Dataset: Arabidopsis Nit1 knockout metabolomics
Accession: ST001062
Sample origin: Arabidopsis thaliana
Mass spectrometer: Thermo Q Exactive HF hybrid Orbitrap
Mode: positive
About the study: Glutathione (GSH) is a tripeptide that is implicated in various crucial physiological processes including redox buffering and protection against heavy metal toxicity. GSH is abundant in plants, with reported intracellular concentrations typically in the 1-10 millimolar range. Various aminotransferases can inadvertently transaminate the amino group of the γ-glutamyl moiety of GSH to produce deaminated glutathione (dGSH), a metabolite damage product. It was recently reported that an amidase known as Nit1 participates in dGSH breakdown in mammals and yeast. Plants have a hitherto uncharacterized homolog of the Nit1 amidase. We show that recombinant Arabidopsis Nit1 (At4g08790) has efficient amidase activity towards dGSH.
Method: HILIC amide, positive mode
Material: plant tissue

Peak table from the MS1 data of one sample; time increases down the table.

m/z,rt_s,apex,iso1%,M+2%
314.1954,538,6.2e6,10,-
339.1084,538,5.7e6,11,-
325.0434,538,4.6e6,12,-
231.0977,538,3.2e6,-,-
184.0599,539,4.3e6,-,-
98.9841,539,3.0e6,-,-
184.7622,539,2.2e6,-,-
183.3885,539,2.2e6,-,-
746.2356,540,2.4e6,-,-
258.1451,540,7.6e6,15,-
289.1509,540,4.1e6,-,-
184.1165,540,2.4e6,-,-
184.0494,540,1.4e6,-,-
61.0219,540,1.5e6,-,-
427.1591,540,1.5e6,-,-
245.0901,540,1.5e6,-,-
74.0601,540,1.4e6,-,-
61.0229,540,1.1e6,-,-
187.0711,541,4.3e6,-,-
184.0276,541,3.4e6,-,-
184.0571,541,2.6e6,-,-
166.0864,541,1.9e6,-,-
188.1506,542,5.0e6,-,-
206.0552,542,2.9e6,-,-
222.0294,542,2.8e6,-,-
184.0536,542,1.7e6,-,-
100.0758,542,6.7e6,-,-
550.2057,542,6.2e6,25,-
206.1522,543,7.5e6,25,-
233.1611,543,4.3e6,-,-
91.7829,543,3.4e6,-,-
492.1956,543,2.9e6,-,-
91.7847,543,2.0e6,-,-
104.1071,543,1.9e6,-,-
187.1646,543,2.0e6,-,-
193.1318,543,7.6e6,17,-
181.0612,543,2.6e6,-,-
184.7611,543,2.5e6,-,-
219.1706,544,7.9e6,-,-
185.0708,544,7.1e6,-,-
124.9999,544,6.9e6,-,-
91.0582,544,6.4e6,-,-
304.1507,544,6.3e6,-,-
119.0532,544,3.3e6,-,-
86.0965,544,3.0e6,-,-
183.3905,544,1.9e6,-,-
199.1316,544,1.4e6,-,-
136.0574,544,3.3e6,-,-
183.3873,544,3.0e6,-,-
187.1618,544,2.5e6,-,-
181.0590,544,2.4e6,-,-
70.0289,544,2.2e6,-,-
236.6476,544,1.3e6,-,-
133.6188,544,1.1e6,-,-
289.1511,545,2.7e6,-,-
279.1010,545,2.2e6,-,-
309.1086,545,2.9e6,-,-
114.1024,545,2.4e6,-,-
309.1463,545,2.1e6,-,-
323.1090,545,1.9e6,-,-
261.0542,545,1.6e6,-,-
233.6550,546,2.5e6,-,-
232.1197,546,1.4e6,-,-
260.1972,546,6.5e6,12,-
97.0761,546,1.8e6,-,-
180.0869,546,1.4e6,-,-
115.0997,546,1.2e6,-,-
162.0761,546,1.1e6,-,-
60.0559,547,3.1e6,-,-
359.2282,547,3.1e6,-,-
129.3134,547,1.8e6,-,-
315.0590,547,2.7e6,-,-
322.1330,547,1.2e6,-,-
273.1084,547,6.4e6,-,-
172.1208,547,5.0e6,16,-
77.2806,547,4.9e6,-,-
343.2342,547,3.8e6,-,-
77.2820,547,2.9e6,-,-
163.0714,547,2.8e6,-,-
222.0610,547,1.4e6,-,-
258.1453,547,1.2e6,-,-
174.1603,548,1.8e6,-,-
349.0550,548,1.4e6,-,-
226.6471,548,1.3e6,-,-
100.0758,548,7.2e6,-,-
142.0265,548,7.0e6,-,-
161.1399,548,1.3e6,-,-
88.0394,549,9.8e6,-,-
220.0818,549,6.4e6,-,-
98.9842,549,6.1e6,-,-
410.1660,549,2.2e6,-,-
358.2105,549,1.5e6,-,-
342.1398,549,1.4e6,-,-
360.1506,549,2.5e6,-,-
270.1005,549,1.9e6,-,-
190.1319,549,1.3e6,-,-
130.0864,549,8.4e6,8,-
252.1079,549,5.5e6,10,-
190.1574,550,7.9e6,-,-
128.0707,550,7.2e6,-,-
84.0808,550,5.0e6,-,-
219.0978,550,3.3e6,-,-
344.1344,550,2.1e6,-,-
248.0768,550,1.7e6,-,-
184.0280,551,3.1e6,-,-
266.0874,551,3.0e6,-,-
186.0219,551,1.5e6,-,-
188.4456,551,1.4e6,-,-
192.3780,551,1.4e6,-,-
189.8778,551,1.4e6,-,-
100.0758,551,7.1e6,-,-
233.1610,551,1.7e6,-,-
144.1385,551,1.1e6,-,-
124.0961,551,2.0e6,-,-
244.1659,552,2.5e6,-,-
360.0703,552,1.5e6,-,-
177.0872,552,9.2e6,7,-
250.0923,552,8.0e6,10,-
293.0982,552,7.0e6,15,-
88.0758,552,7.0e6,-,-
277.1033,552,5.8e6,11,-
263.0877,552,5.0e6,12,-
259.0927,552,3.4e6,8,-
238.0923,552,3.4e6,-,-
118.0864,552,2.6e6,-,-
395.1301,552,2.5e6,17,-
290.0986,552,2.4e6,8,-
203.0665,552,1.7e6,-,-
231.0979,552,1.6e6,-,-
146.0812,552,1.3e6,-,-
450.6341,552,1.2e6,-,-
163.0901,552,1.2e6,-,-
184.0607,552,1.1e6,-,-
205.1550,552,1.1e6,-,-
434.1872,553,9.3e6,19,4
417.1608,553,2.7e6,19,-
202.1261,553,2.6e6,-,-
550.1982,553,2.2e6,-,-
255.1077,553,1.9e6,-,-
173.1398,553,1.5e6,-,-
439.1425,553,1.3e6,-,-
256.0852,553,9.4e6,10,5
492.1926,553,1.4e6,19,-
262.1037,553,1.2e6,-,-
129.0659,554,1.3e6,-,-
260.1719,554,1.8e6,-,-
235.0927,555,1.9e6,-,-
77.5266,555,1.1e6,-,-
205.0821,555,8.8e6,-,-
338.1560,555,2.3e6,-,-
184.0833,555,2.2e6,-,-
293.1065,555,1.3e6,-,-
234.1088,555,1.2e6,-,-
100.0758,556,7.4e6,-,-
204.0869,557,5.0e6,8,14
364.1177,557,4.6e6,15,-
431.2616,557,3.7e6,20,-
256.1295,557,1.7e6,-,-
292.1693,557,1.5e6,-,-
302.1350,557,1.2e6,-,-
249.1083,557,1.1e6,-,-
263.1716,557,8.2e6,-,-
295.0598,557,4.8e6,11,-
296.0298,558,1.3e6,-,-
165.0712,558,1.3e6,-,-
165.0736,559,4.3e6,-,-
74.0601,559,3.1e6,-,-
74.0238,559,2.3e6,-,-
84.0445,559,4.1e6,-,-
157.0745,559,3.2e6,7,-
347.1403,559,2.4e6,-,-
111.0554,560,1.6e6,-,-
284.0532,560,1.1e6,-,-
302.0639,560,1.4e6,-,-
309.1295,562,4.4e6,11,-
259.1291,562,2.2e6,-,-
256.1295,562,1.2e6,-,-
263.0876,562,4.8e6,-,-
261.1196,562,1.8e6,-,-
420.1631,562,1.8e6,-,-
476.1617,562,1.2e6,-,-
343.1238,562,9.8e6,12,-
217.1186,562,3.2e6,-,-
277.1510,562,2.5e6,-,-
181.0707,562,1.8e6,-,-
200.1032,562,1.5e6,-,-
365.1058,562,1.3e6,-,-
100.0758,563,7.7e6,8,-
262.2127,563,1.2e6,-,-
248.1971,563,2.5e6,-,-
307.1979,563,2.3e6,-,-
301.2236,563,1.7e6,-,-
174.4812,564,3.3e6,-,-
175.7605,564,3.0e6,-,-
174.4849,564,3.2e6,-,-
175.7567,564,3.0e6,-,-
359.1892,564,2.2e6,-,-
197.1013,564,1.3e6,-,-
373.2448,564,1.1e6,-,-
130.0976,564,9.0e6,-,-
